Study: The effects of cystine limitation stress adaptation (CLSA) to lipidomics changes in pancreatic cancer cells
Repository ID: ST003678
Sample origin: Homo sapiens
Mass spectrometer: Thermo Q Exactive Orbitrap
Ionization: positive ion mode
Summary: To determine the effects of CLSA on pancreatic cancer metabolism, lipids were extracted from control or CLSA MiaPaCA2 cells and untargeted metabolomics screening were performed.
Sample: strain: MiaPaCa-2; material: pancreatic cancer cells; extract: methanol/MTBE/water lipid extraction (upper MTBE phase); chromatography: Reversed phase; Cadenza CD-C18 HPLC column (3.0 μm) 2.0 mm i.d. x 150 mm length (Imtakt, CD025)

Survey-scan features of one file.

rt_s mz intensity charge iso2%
284 380.337 9.3e5 - -
284 258.134 3.5e5 - -
286 435.343 1.8e6 1 -
286 518.321 7.3e5 - -
286 256.300 5.4e5 - -
286 430.353 4.9e5 - -
288 481.312 6.5e5 - -
288 195.123 3.4e5 - -
290 388.306 1.0e6 - -
290 336.311 1.0e6 - -
290 472.400 6.6e5 - -
290 472.291 3.6e5 - -
290 262.201 3.5e5 - -
290 538.359 3.5e5 - -
290 404.352 3.4e5 - -
290 418.317 3.3e5 - -
293 384.347 9.0e5 - -
293 488.431 7.8e5 - -
293 339.142 4.2e5 - -
293 486.306 3.7e5 - -
293 574.359 3.6e5 - -
295 144.175 4.3e6 1 -
295 311.258 3.1e6 1 -
295 412.379 2.6e6 1 -
295 411.358 2.3e6 1 -
295 420.332 1.3e6 - -
295 398.363 1.1e6 1 -
295 328.285 1.1e6 - -
295 370.332 1.1e6 1 -
295 360.202 8.5e5 - -
295 286.311 8.1e5 - -
295 356.316 4.8e5 - -
295 444.369 4.2e5 - -
295 488.285 3.4e5 - -
295 387.257 3.3e5 - -
298 292.285 9.0e5 - -
298 275.258 4.9e5 - -
300 454.293 2.0e6 1 -
300 280.176 7.8e5 - -
300 285.243 4.7e5 - -
300 534.416 4.6e5 - -
300 406.368 4.5e5 - -
300 305.247 3.6e5 - -
300 322.274 3.5e5 - -
300 305.215 3.4e5 - -
302 404.337 8.3e5 - -
302 181.122 6.1e5 - -
302 271.227 3.9e5 - -
305 346.295 1.6e6 - -
305 183.102 8.9e5 - -
305 450.322 5.6e5 - -
305 193.143 3.5e5 - -
305 442.280 3.3e5 - -
307 508.400 5.9e5 - -
307 329.269 4.9e5 - -
307 520.400 4.3e5 - -
307 442.316 3.3e5 - -
309 396.311 4.4e6 1 -
309 165.091 4.6e5 - -
309 480.405 4.2e5 - -
312 480.308 2.9e6 1 -
312 300.253 4.0e5 - -
315 430.389 6.1e5 - -
315 402.358 5.7e5 - -
315 379.284 4.3e5 - -
315 386.363 3.5e5 - -
317 356.352 1.6e6 - -
317 374.327 1.4e6 1 -
317 255.232 9.5e5 - -
317 408.296 9.3e5 1 -
317 272.258 7.4e5 - -
317 342.337 6.9e5 - -
317 444.405 6.9e5 - -
317 314.305 6.4e5 - -
317 328.321 5.9e5 - -
317 416.374 5.6e5 1 -
320 458.421 1.2e6 1 -
320 335.222 9.3e5 - -
320 509.372 5.8e5 - -
320 422.340 5.8e5 - -
320 357.300 4.0e5 - -
320 233.158 3.7e5 - -
320 235.169 3.6e5 - -
320 472.327 3.4e5 - -
322 355.284 3.8e5 - -
322 262.129 3.5e5 - -
325 394.295 3.9e5 - -
325 366.264 3.9e5 - -
325 168.138 3.3e5 - -
326 436.342 1.0e6 - -
326 462.342 4.0e5 - -
328 506.422 4.2e5 - -
328 536.431 3.5e5 - -
328 478.391 3.4e5 - -
331 422.326 2.2e6 1 -
331 419.319 1.1e6 - -
331 272.149 1.1e6 - -
331 264.144 4.7e5 - -
331 225.112 4.1e5 - -
331 303.236 3.8e5 - -
331 494.260 3.5e5 - -
331 253.143 3.4e5 - -
332 520.440 5.0e5 - -
332 289.220 4.8e5 - -
332 228.160 3.8e5 - -
332 548.307 3.5e5 - -
334 153.091 8.0e5 - -
334 492.406 4.0e5 - -
336 506.361 1.1e6 1 -
336 400.379 3.5e5 - -
336 249.153 3.4e5 - -
338 211.133 4.5e5 - -
339 392.352 5.6e5 - -
339 344.316 3.6e5 - -
339 546.364 3.3e5 - -
342 372.311 2.9e6 1 -
342 406.368 1.1e6 - -
342 216.123 3.5e5 - -
345 376.342 5.6e5 - -
345 332.280 3.3e5 - -
348 494.333 5.2e5 - -
350 334.295 3.6e5 - -
352 438.298 2.8e6 1 -
352 784.468 5.3e5 - -
354 508.377 2.6e6 1 -
354 304.248 6.4e5 - -
354 518.369 3.6e5 - -
354 564.302 3.4e5 - -
359 182.985 7.3e5 - -
359 464.312 5.8e5 - -
361 506.361 7.0e5 1 -
361 510.356 5.0e5 - -
361 386.363 3.4e5 - -
365 460.436 4.2e5 - -
367 309.326 2.2e6 1 -
367 314.284 3.8e5 - -
367 199.189 3.7e5 - -
367 170.089 3.4e5 - -
369 540.403 7.7e5 - -
369 330.300 6.1e5 - -
369 346.186 6.1e5 - -
369 305.179 4.8e5 - -
369 291.163 3.9e5 - -
369 381.231 3.5e5 - -
371 440.314 5.8e6 1 9
371 256.264 2.9e6 1 -
371 357.384 7.9e5 - -
371 343.368 5.2e5 - -
371 438.234 5.0e5 - -
371 414.394 4.9e5 - -
371 510.328 3.4e5 - -
373 144.175 4.2e6 - -
373 402.285 3.4e6 - -
373 372.347 3.9e5 - -
373 560.379 3.4e5 - -
373 283.154 3.3e5 - -
376 300.290 1.1e6 - -
376 494.361 5.1e5 - -
376 401.410 3.4e5 - -
378 493.377 1.4e6 1 -
378 466.329 9.8e5 - -
378 384.275 5.0e5 - -
378 317.216 3.9e5 - -
378 486.343 3.8e5 - -
378 262.129 3.5e5 - -
381 340.248 3.6e5 - -
383 360.311 5.2e5 - -
383 536.307 3.6e5 - -
383 257.138 3.5e5 - -
383 227.248 3.3e5 - -
385 239.128 3.8e5 - -
385 168.175 3.4e5 - -
387 282.222 3.4e6 1 -
387 199.181 3.6e5 - -
387 243.123 3.4e5 - -
387 388.342 3.3e5 - -
387 522.364 3.3e5 - -
390 398.327 1.0e6 1 -
390 437.258 4.7e5 - -
390 282.279 4.5e5 - -
390 359.262 4.0e5 - -
390 305.215 3.3e5 - -
393 440.410 2.7e6 1 -
393 326.305 1.6e6 1 -
393 494.334 5.9e5 - -
393 427.426 5.5e5 - -
393 331.231 4.1e5 - -
393 461.294 3.6e5 - -
395 332.170 6.6e5 - -
395 438.270 6.4e5 - -
395 550.323 4.8e5 - -
395 338.181 4.4e5 - -
395 358.368 4.2e5 - -
395 433.335 4.2e5 - -
395 462.342 3.8e5 - -
395 568.333 3.4e5 - -
398 182.985 7.2e5 - -
398 286.165 5.7e5 - -
398 466.301 4.4e5 - -
398 566.317 3.9e5 - -
